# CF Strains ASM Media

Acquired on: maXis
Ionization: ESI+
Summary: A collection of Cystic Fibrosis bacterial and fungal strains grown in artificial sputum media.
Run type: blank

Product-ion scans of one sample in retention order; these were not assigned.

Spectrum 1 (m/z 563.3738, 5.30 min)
```
131.004 0.14
149.012 0.11
185.014 0.12
304.931 0.11
338.946 0.11
354.117 0.10
367.018 0.10
410.063 0.10
474.094 0.10
563.373 1.00
```

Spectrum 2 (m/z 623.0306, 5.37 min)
```
393.972 0.16
413.975 0.17
415.969 0.16
455.984 0.15
475.990 0.17
477.987 0.31
540.005 0.98
541.010 0.14
558.014 0.15
623.032 1.00
```

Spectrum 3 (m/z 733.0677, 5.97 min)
```
117.090 0.10
167.098 0.10
184.073 0.11
198.994 0.10
591.549 0.12
644.009 1.00
645.010 0.27
694.937 0.14
695.005 0.13
712.019 0.11
```

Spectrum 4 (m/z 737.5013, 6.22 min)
```
93.068 0.15
115.035 0.37
117.097 0.16
174.943 0.19
184.081 0.15
233.167 0.15
500.753 0.18
583.726 0.16
644.009 0.77
737.504 1.00
```

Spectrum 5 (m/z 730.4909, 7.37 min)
```
83.087 0.16
95.089 0.12
183.926 0.14
184.075 1.00
203.130 0.15
372.169 0.15
589.546 0.13
591.535 0.29
593.583 0.13
730.486 0.15
```

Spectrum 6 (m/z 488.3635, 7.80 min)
```
96.045 0.23
99.045 0.27
124.935 0.29
159.061 0.21
196.157 0.19
238.008 0.24
254.822 0.21
486.317 0.18
486.501 0.20
488.366 1.00
```

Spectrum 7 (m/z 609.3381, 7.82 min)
```
136.059 0.13
189.993 0.09
274.981 0.09
290.096 0.12
466.412 0.10
513.438 0.09
523.009 0.10
533.090 0.11
574.993 0.09
609.338 1.00
```

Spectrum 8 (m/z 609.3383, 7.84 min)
```
95.087 0.08
198.220 0.07
282.274 0.09
414.495 0.07
433.962 0.07
485.291 0.08
513.312 0.08
593.302 0.08
607.563 0.08
609.339 1.00
```

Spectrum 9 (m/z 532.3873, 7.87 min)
```
87.042 0.38
135.117 0.46
151.010 0.41
184.072 0.38
189.163 0.50
307.216 0.42
311.260 0.35
318.775 0.45
466.975 0.36
532.395 1.00
```

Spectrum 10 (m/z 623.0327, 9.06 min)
```
264.266 0.31
331.948 0.19
393.967 0.36
455.990 0.36
475.994 0.24
477.992 0.53
540.007 1.00
541.018 0.22
558.020 0.45
623.034 0.82
```

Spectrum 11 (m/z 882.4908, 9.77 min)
```
142.129 0.11
184.885 0.11
284.004 0.14
305.980 1.00
306.986 0.15
550.171 0.11
604.540 0.22
605.550 0.32
880.502 0.15
882.496 0.31
```

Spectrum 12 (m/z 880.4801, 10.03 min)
```
78.886 0.14
138.906 0.11
283.014 0.18
284.997 0.14
285.998 0.21
305.981 1.00
603.281 0.12
676.630 0.12
878.508 0.11
880.475 0.27
```

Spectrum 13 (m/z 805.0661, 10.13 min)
```
115.075 0.19
117.092 0.31
118.092 0.20
131.031 0.20
175.134 0.30
184.073 1.00
185.077 0.17
233.174 0.39
407.292 0.15
802.681 0.18
```

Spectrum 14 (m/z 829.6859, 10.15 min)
```
91.056 0.09
104.107 0.14
184.074 1.00
185.079 0.14
264.270 0.20
630.616 0.13
631.613 0.10
648.623 0.10
688.633 0.11
689.635 0.12
```

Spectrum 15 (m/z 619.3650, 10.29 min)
```
125.989 0.25
264.269 0.24
289.946 0.18
475.994 0.30
477.991 0.38
540.006 1.00
541.009 0.23
558.016 0.25
617.423 0.30
619.366 0.40
```

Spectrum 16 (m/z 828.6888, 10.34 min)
```
184.073 1.00
185.072 0.21
252.266 0.16
264.265 0.24
630.614 0.11
631.616 0.12
649.634 0.20
687.616 0.11
689.652 0.21
825.654 0.12
```

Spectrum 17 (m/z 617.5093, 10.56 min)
```
89.060 0.44
139.074 0.42
182.087 0.44
264.269 0.67
313.279 0.42
477.987 0.74
511.437 0.42
540.002 1.00
615.573 0.62
617.511 0.50
```

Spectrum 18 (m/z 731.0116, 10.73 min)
```
103.874 0.10
177.123 0.11
184.073 1.00
261.709 0.12
301.704 0.11
587.549 0.10
589.512 0.14
590.521 0.12
591.533 0.49
592.546 0.11
```

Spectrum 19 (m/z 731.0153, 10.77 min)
```
157.122 0.19
177.122 0.14
184.073 1.00
185.077 0.17
589.514 0.13
591.529 0.45
591.568 0.14
592.542 0.28
617.504 0.18
727.473 0.12
```

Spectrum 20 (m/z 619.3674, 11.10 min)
```
230.923 0.35
393.210 0.31
475.996 0.45
477.990 0.67
521.706 0.29
540.004 1.00
541.011 0.71
558.016 0.45
616.567 0.49
619.368 0.49
```

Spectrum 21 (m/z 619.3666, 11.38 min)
```
262.252 0.46
264.272 0.28
290.960 0.32
340.358 0.28
393.967 0.33
455.991 0.28
475.990 0.44
477.991 0.35
540.006 0.86
619.372 1.00
```

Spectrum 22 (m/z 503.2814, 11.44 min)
```
129.993 0.15
216.028 0.11
216.095 0.11
326.222 0.11
371.173 0.14
455.725 0.13
458.304 0.12
459.283 0.11
501.338 0.30
503.279 1.00
```

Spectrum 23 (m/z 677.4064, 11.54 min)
```
279.233 0.11
294.282 0.12
357.190 0.11
368.294 0.12
439.195 0.10
445.273 0.13
489.500 0.11
536.482 0.12
639.472 0.11
677.403 1.00
```

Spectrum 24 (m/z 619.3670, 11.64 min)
```
265.268 0.30
311.324 0.20
338.335 0.21
393.975 0.20
415.963 0.19
477.991 0.31
478.964 0.20
540.008 0.56
558.008 0.21
619.368 1.00
```

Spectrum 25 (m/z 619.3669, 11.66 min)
```
225.885 0.26
248.977 0.26
262.247 0.27
475.992 0.27
540.004 0.50
573.313 0.25
582.358 0.27
593.425 0.25
617.375 0.26
619.364 1.00
```

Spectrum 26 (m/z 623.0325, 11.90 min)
```
117.097 0.26
205.105 0.28
258.162 0.34
262.253 0.28
336.214 0.33
432.994 0.23
494.351 0.24
620.364 0.56
621.374 0.32
623.028 1.00
```

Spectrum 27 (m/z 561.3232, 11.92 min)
```
201.052 0.14
217.079 0.14
241.110 0.14
282.281 0.24
457.288 0.27
515.318 0.26
558.944 0.14
559.382 0.42
559.511 0.30
561.326 1.00
```

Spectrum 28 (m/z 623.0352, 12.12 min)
```
262.254 0.47
289.941 0.36
400.461 0.33
476.003 0.33
540.007 0.51
574.361 0.29
619.362 0.28
620.375 1.00
621.393 0.26
623.036 0.43
```

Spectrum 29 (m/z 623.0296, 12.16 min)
```
115.075 0.34
168.040 0.32
296.295 0.36
433.979 0.34
455.988 0.40
477.984 0.32
540.011 0.54
574.365 0.37
619.359 0.65
623.034 1.00
```

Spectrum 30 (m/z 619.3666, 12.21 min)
```
170.967 0.18
286.986 0.17
357.138 0.17
393.965 0.27
416.976 0.18
477.986 0.20
519.986 0.17
540.007 0.41
573.356 0.29
619.367 1.00
```

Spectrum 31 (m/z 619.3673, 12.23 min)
```
173.128 0.21
262.263 0.30
329.959 0.32
393.969 0.48
455.988 0.25
462.245 0.25
540.000 0.56
602.016 0.21
617.596 0.22
619.367 1.00
```

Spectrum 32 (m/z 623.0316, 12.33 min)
```
123.080 0.26
344.838 0.26
476.007 0.37
477.990 0.68
540.007 0.80
558.016 0.52
603.048 0.26
619.369 0.58
620.369 0.44
623.033 1.00
```

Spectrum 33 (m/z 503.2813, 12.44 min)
```
109.098 0.12
133.089 0.13
208.886 0.12
305.163 0.12
315.105 0.13
358.051 0.14
399.244 0.13
411.279 0.31
458.273 0.25
503.280 1.00
```

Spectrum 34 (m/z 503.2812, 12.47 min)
```
200.060 0.14
252.789 0.12
301.255 0.15
311.179 0.15
391.972 0.12
457.270 0.18
457.385 0.13
500.272 0.12
501.342 0.17
503.279 1.00
```

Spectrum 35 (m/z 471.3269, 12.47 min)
```
113.149 0.09
216.928 0.11
269.001 0.09
369.096 0.07
371.233 0.09
379.227 0.12
426.339 0.12
469.320 0.11
469.353 0.13
471.328 1.00
```

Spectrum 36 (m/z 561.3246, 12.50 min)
```
150.028 0.16
196.997 0.12
266.273 0.11
390.176 0.12
457.279 0.14
540.659 0.14
559.305 0.12
559.377 0.71
559.517 0.47
561.325 1.00
```

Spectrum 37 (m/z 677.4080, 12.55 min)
```
117.092 0.16
156.980 0.15
225.765 0.18
242.295 0.14
343.367 0.14
395.353 0.15
505.372 0.16
641.647 0.13
675.430 0.13
677.413 1.00
```

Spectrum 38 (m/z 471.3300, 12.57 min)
```
82.947 0.12
263.076 0.10
270.037 0.09
309.087 0.12
318.787 0.15
341.209 0.10
368.987 0.11
374.659 0.11
426.788 0.11
471.332 1.00
```

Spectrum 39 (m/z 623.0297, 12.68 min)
```
280.956 0.24
415.989 0.25
450.793 0.26
477.986 0.58
478.987 0.29
540.002 1.00
558.016 0.34
619.370 0.25
620.365 0.29
623.027 0.37
```

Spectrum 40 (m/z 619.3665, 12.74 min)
```
351.962 0.19
413.978 0.17
475.989 0.24
477.981 0.33
509.052 0.18
540.008 0.46
541.007 0.17
558.016 0.28
616.585 0.60
619.369 1.00
```

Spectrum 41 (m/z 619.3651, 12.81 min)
```
138.128 0.24
309.327 0.24
501.197 0.26
540.001 0.26
558.029 0.31
573.365 0.32
615.597 0.31
616.577 0.37
617.526 0.23
619.369 1.00
```

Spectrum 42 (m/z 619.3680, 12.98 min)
```
113.111 0.15
264.269 0.14
477.978 0.17
515.323 0.16
540.003 0.37
558.023 0.15
569.529 0.17
573.363 0.15
616.579 0.30
619.367 1.00
```

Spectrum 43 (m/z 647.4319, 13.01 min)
```
252.265 0.15
264.268 1.00
265.267 0.11
282.278 0.19
283.280 0.11
481.289 0.08
582.861 0.08
600.602 0.11
630.604 0.08
647.432 0.17
```

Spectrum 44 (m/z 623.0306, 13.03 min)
```
264.266 1.00
265.272 0.27
268.272 0.29
575.308 0.25
587.585 0.41
604.597 0.56
605.603 0.42
619.356 0.26
620.374 0.51
623.029 0.52
```

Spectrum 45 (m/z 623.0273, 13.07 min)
```
252.267 0.17
264.269 1.00
265.272 0.53
282.278 0.19
353.975 0.17
477.986 0.21
540.006 0.28
540.993 0.19
604.596 0.22
623.029 0.33
```

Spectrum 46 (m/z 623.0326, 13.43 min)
```
331.961 0.22
393.968 0.25
413.979 0.20
415.976 0.21
455.987 0.33
475.993 0.22
477.990 0.47
540.005 1.00
558.018 0.33
623.033 0.88
```

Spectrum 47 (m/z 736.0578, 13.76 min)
```
115.037 0.12
185.079 0.11
194.086 0.11
341.894 0.11
450.322 0.10
462.775 0.12
525.882 0.11
536.400 0.14
644.009 1.00
645.018 0.12
```

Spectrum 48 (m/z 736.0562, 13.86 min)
```
115.039 0.29
239.166 0.14
391.870 0.14
396.883 0.13
449.824 0.13
488.788 0.15
535.268 0.13
644.009 1.00
645.017 0.25
646.026 0.17
```
